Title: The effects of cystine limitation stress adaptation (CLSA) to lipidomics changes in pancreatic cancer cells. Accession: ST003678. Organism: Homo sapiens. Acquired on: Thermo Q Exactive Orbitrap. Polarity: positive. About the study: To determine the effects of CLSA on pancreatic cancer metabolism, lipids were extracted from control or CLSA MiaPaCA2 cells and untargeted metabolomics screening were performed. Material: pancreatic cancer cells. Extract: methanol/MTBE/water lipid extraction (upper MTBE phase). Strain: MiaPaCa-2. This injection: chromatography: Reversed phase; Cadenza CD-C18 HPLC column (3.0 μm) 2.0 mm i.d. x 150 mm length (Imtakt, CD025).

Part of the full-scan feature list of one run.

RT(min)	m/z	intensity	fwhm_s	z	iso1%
23.05	478.3897	5.0e5	41	-	-
23.05	155.1067	4.4e5	35	-	-
23.05	752.5564	4.3e5	19	-	-
23.05	202.1803	4.3e5	22	-	-
23.05	192.1748	3.9e5	29	-	-
23.05	435.2788	3.6e5	61	-	-
23.05	548.3435	3.6e5	25	-	-
23.05	347.2625	3.4e5	29	-	-
23.05	328.2120	3.4e5	51	-	-
23.05	504.3171	3.4e5	51	-	-
23.05	196.2061	3.3e5	32	-	-
23.05	213.1123	3.3e5	22	-	-
23.11	773.6536	4.9e6	16	-	-
23.11	760.5851	4.4e6	19	1	47
23.11	892.6791	3.6e6	16	1	61
23.11	770.6038	3.4e6	16	1	29
23.11	758.6055	2.9e6	16	1	61
23.11	806.6751	1.6e6	10	1	34
23.11	918.6953	1.4e6	22	1	67
23.11	622.5771	1.1e6	19	-	-
23.11	1192.8393	1.1e6	12	1	104
23.16	799.6695	4.1e6	16	-	-
23.16	184.2061	5.1e5	61	-	-
23.16	835.7259	4.4e5	13	-	-
23.16	488.3225	4.3e5	54	-	-
23.16	188.2284	4.3e5	76	-	-
23.22	1156.7692	2.0e6	13	1	70
23.22	204.1231	1.3e6	308	-	-
23.22	420.2959	1.1e6	51	1	28
23.22	858.6214	7.7e5	13	-	-
23.22	336.2381	6.1e5	42	-	-
23.22	348.2746	4.5e5	27	-	-
23.22	300.2171	4.3e5	45	-	-
23.22	390.2124	3.9e5	35	-	-
23.22	190.1075	3.6e5	45	-	-
23.22	436.3421	3.2e5	54	-	-
23.27	620.5980	3.8e6	13	1	50
23.27	782.6056	3.2e6	13	1	41
23.27	906.2590	3.2e6	13	1	81
23.27	418.2801	3.1e6	70	-	-
